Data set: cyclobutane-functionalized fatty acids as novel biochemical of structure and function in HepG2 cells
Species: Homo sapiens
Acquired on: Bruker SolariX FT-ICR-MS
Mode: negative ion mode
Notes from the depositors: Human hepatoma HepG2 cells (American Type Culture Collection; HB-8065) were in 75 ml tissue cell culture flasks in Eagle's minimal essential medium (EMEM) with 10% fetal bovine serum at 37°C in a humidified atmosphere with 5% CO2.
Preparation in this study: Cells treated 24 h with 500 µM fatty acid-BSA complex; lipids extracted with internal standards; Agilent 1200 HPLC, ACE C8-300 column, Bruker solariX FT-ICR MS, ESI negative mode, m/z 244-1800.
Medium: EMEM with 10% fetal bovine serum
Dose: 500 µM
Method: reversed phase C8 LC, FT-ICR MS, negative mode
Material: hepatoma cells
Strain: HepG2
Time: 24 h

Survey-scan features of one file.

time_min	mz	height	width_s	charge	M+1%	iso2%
27.33	751.514	7.6e5	97	-	-	-
27.33	844.583	1.7e5	67	-	-	-
27.33	1481.998	1.6e5	14	-	-	-
27.34	819.528	1.9e5	35	-	-	-
27.36	1535.034	4.0e5	65	-	-	-
27.36	1560.036	1.8e5	65	-	-	-
27.37	776.553	3.2e5	113	-	-	-
27.37	706.619	2.2e5	14	1	66	-
27.39	820.563	5.6e5	19	1	59	21
27.40	750.511	1.9e6	101	-	-	-
27.40	804.542	6.4e5	89	-	-	-
27.40	1018.706	4.7e5	9	1	63	28
27.40	845.512	2.1e5	23	-	-	-
27.42	870.523	2.1e5	52	-	-	-
27.45	856.664	4.8e5	9	-	-	-
27.48	1561.039	1.8e5	34	-	-	-
27.48	1537.044	1.5e5	26	-	-	-
27.49	680.605	6.3e5	12	1	51	-
27.51	258.858	5.7e5	11	-	-	-
27.51	844.508	3.6e5	36	-	-	-
27.52	828.553	1.1e6	94	-	-	-
27.52	857.651	4.3e5	92	-	-	-
27.52	752.517	2.4e5	66	-	-	-
27.57	858.655	2.3e5	53	-	-	-
27.60	793.514	3.0e5	43	-	-	-
27.61	829.556	5.9e5	95	-	-	-
27.66	749.564	1.7e5	94	-	-	-
27.69	258.858	4.9e5	4	-	-	-
27.73	694.620	1.3e6	11	1	54	17
27.73	836.432	7.7e5	9	1	47	-
27.73	258.858	4.6e5	7	-	-	-
27.78	239.521	4.8e5	10	-	-	-
27.85	772.557	2.4e5	23	-	-	-
27.87	718.480	1.9e5	11	-	-	-
27.88	258.858	3.8e5	29	-	-	-
27.90	771.554	8.5e5	25	-	-	-
27.91	1528.059	1.8e5	13	-	-	-
27.94	770.551	1.6e6	25	-	-	-
27.94	1477.030	5.6e5	26	1	60	-
27.94	1502.038	2.7e5	31	1	106	69
27.94	1490.038	2.7e5	16	-	-	-
27.94	719.550	2.6e5	26	-	-	-
27.96	744.536	5.5e6	24	1	48	-
27.96	718.563	2.2e5	23	-	-	-
27.96	745.557	2.1e5	19	-	-	-
27.97	239.522	1.2e6	4	3	41	-
27.97	1450.014	8.1e5	28	-	-	-
27.97	786.506	3.6e5	26	1	50	-
27.99	1476.028	6.3e5	27	-	-	-
27.99	1491.041	2.3e5	19	-	-	-
27.99	359.265	1.6e5	22	-	-	-
28.00	718.507	1.6e6	23	1	42	-
28.00	1464.031	6.5e5	16	1	103	46
28.02	781.515	2.4e5	30	-	-	-
28.02	745.523	2.1e5	22	-	-	-
28.02	1453.025	1.5e5	20	-	-	-
28.03	718.522	2.1e7	23	1	43	10
28.03	239.521	1.3e6	17	3	38	-
28.03	1451.018	7.7e5	25	-	-	-
28.03	796.565	2.7e5	29	-	-	-
28.03	752.541	1.8e5	35	-	-	-
28.05	1438.013	9.8e5	19	1	95	-
28.05	239.856	5.1e5	12	-	-	-
28.05	744.553	4.3e5	25	-	-	-
28.05	248.194	3.0e5	26	-	-	-
28.05	359.277	3.0e5	23	2	46	-
28.06	1479.038	1.9e5	17	-	-	-
28.08	1452.021	5.0e5	22	-	-	-
28.15	239.521	1.1e6	6	-	-	-
28.15	864.461	6.2e5	9	1	42	19
28.15	797.568	1.5e5	31	-	-	-
28.17	782.518	1.5e5	20	-	-	-
28.27	778.555	2.5e5	19	-	-	-
28.27	779.559	2.1e5	12	-	-	-
28.35	873.693	1.6e5	7	-	-	-
28.51	295.924	4.1e5	9	3	57	-
28.53	887.708	7.0e6	14	1	62	19
28.56	295.924	3.6e5	5	3	65	-
28.57	890.717	3.6e5	13	-	-	-
28.63	892.490	1.9e5	7	-	-	-
28.66	928.740	1.8e5	11	-	-	-
28.69	901.723	5.6e5	11	1	74	-
28.71	927.737	2.6e5	11	-	-	-
28.74	875.709	7.2e5	10	1	67	20
28.74	849.695	2.4e5	8	1	76	-
28.77	829.556	2.6e5	23	-	-	-
28.78	953.750	1.5e5	10	-	-	-
28.85	742.520	1.7e5	8	-	-	-
28.85	804.543	1.6e5	16	-	-	-
28.91	920.521	2.8e5	7	-	-	-
28.97	929.752	1.0e6	11	1	60	29
28.97	956.770	1.6e5	14	-	-	-
29.00	903.738	1.5e6	10	1	60	23
29.06	877.724	5.9e5	12	1	63	-
29.27	957.782	4.1e5	7	1	71	34
29.29	948.549	2.0e5	9	-	-	-
29.30	931.768	5.4e5	11	1	81	33
29.32	905.754	2.7e5	13	1	74	-
29.53	804.558	1.6e5	30	1	54	-
29.59	976.579	1.9e5	7	-	-	-
29.72	1211.951	2.2e5	11	1	94	-
29.78	777.528	1.1e6	304	-	-	-
29.84	778.531	3.5e5	143	-	-	-
29.86	1004.610	1.7e5	9	-	-	-
29.89	776.543	1.8e5	252	-	-	-
29.92	776.525	2.2e6	360	-	-	-
29.92	751.514	2.5e5	68	-	-	-
29.97	803.542	8.1e5	517	-	-	-
30.11	776.506	1.8e5	108	-	-	-
30.18	750.510	4.3e5	146	-	-	-
30.23	742.521	1.7e5	67	-	-	-
30.62	749.563	1.8e5	57	-	-	-
30.65	804.542	2.2e5	80	-	-	-
30.69	802.539	1.5e6	592	-	-	-
30.81	804.558	1.7e5	75	-	-	-
30.87	776.506	1.9e5	25	-	-	-
30.90	772.566	1.6e5	53	-	-	-
30.99	798.580	1.7e5	30	-	-	-
31.14	857.651	2.7e5	24	-	-	-
31.44	776.506	1.6e5	95	-	-	-
31.58	858.654	1.7e5	45	-	-	-
31.73	844.509	1.7e5	20	-	-	-
31.79	793.514	2.7e5	136	1	45	-
31.99	671.067	1.6e5	25	-	-	-
32.61	804.559	1.8e5	21	-	-	-
32.68	804.542	2.3e5	17	-	-	-
32.91	819.528	2.0e5	47	-	-	-
32.93	804.559	1.6e5	27	-	-	-
33.98	830.557	1.7e5	31	-	-	-
34.32	832.585	1.6e5	56	-	-	-
34.41	804.559	1.6e5	97	-	-	-
34.50	827.081	1.6e5	108	-	-	-
35.59	870.522	1.5e5	13	-	-	-
35.82	830.557	1.6e5	66	-	-	-
36.16	671.067	1.6e5	20	-	-	-
36.77	858.599	1.6e5	11	-	-	-
37.37	804.542	2.0e5	67	-	-	-
37.46	1447.892	1.7e5	37	-	-	-
37.67	1448.899	1.8e5	10	-	-	-
38.00	1421.880	2.1e5	48	1	101	-
38.09	749.563	1.8e5	21	-	-	-
38.31	1396.869	2.6e5	56	-	-	-
38.36	1395.865	2.7e5	77	-	-	-
38.61	1370.858	2.3e5	54	-	-	-
38.71	1371.861	1.7e5	16	-	-	-
38.79	804.558	1.6e5	29	-	-	-
38.95	1369.854	3.6e5	47	-	-	-
39.07	1371.863	1.7e5	21	-	-	-
39.24	1343.840	1.7e5	44	-	-	-
39.34	870.522	1.7e5	75	-	-	-
39.43	1344.844	1.7e5	56	-	-	-
39.46	671.067	1.8e5	39	-	-	-
39.81	830.557	1.6e5	84	-	-	-
40.20	1449.908	2.5e5	111	-	-	-
40.56	1450.912	2.5e5	54	-	-	-
40.80	804.558	1.7e5	56	-	-	-
40.86	1424.898	5.3e5	73	-	-	-
40.90	1425.901	2.3e5	58	1	51	-
40.98	1423.894	5.3e5	83	-	-	-
41.10	1397.881	6.4e5	105	-	-	-
41.25	1398.885	5.7e5	100	-	-	-
41.28	830.557	1.7e5	68	-	-	-
41.47	1371.870	5.1e5	88	-	-	-
41.57	1399.888	2.8e5	85	1	45	-
41.59	870.523	1.5e5	56	-	-	-
41.60	778.530	1.6e5	18	-	-	-
41.77	1373.876	2.0e5	48	-	-	-
41.95	1372.874	4.3e5	91	-	-	-
42.81	870.522	1.5e5	75	-	-	-
42.84	749.562	1.8e5	55	-	-	-
43.19	749.563	1.7e5	60	-	-	-
43.29	858.598	1.6e5	143	-	-	-
43.50	870.522	1.6e5	17	-	-	-
43.70	1453.933	1.9e5	24	-	-	-
43.86	870.522	1.8e5	21	-	-	-
43.94	804.557	1.6e5	42	-	-	-
44.23	858.598	1.8e5	173	-	-	-
44.26	830.557	1.6e5	23	-	-	-
44.37	833.587	2.1e5	64	-	-	-
44.44	808.577	1.5e5	19	-	-	-
44.55	1451.925	3.7e5	107	1	84	-
44.73	1453.932	1.7e5	31	-	-	-
44.82	1425.910	6.6e5	130	1	98	54
44.82	1401.904	2.8e5	130	-	-	-
45.19	1453.932	1.6e5	4	-	-	-
45.31	1399.897	6.5e5	124	-	-	-
45.52	671.067	1.8e5	30	-	-	-
45.55	1400.901	5.4e5	137	-	-	-
45.82	830.557	1.8e5	125	-	-	-
46.25	874.554	1.7e5	28	-	-	-
46.88	857.651	1.8e5	62	-	-	-
47.55	874.555	1.6e5	12	-	-	-
48.05	858.598	1.8e5	65	-	-	-
48.51	874.554	1.6e5	82	-	-	-
49.03	1400.902	1.9e5	28	-	-	-
49.39	1454.943	2.0e5	21	-	-	-
49.54	858.598	1.8e5	63	-	-	-
49.56	808.576	1.7e5	100	-	-	-
49.92	1455.948	1.7e5	7	-	-	-
50.89	1453.940	2.0e5	30	-	-	-
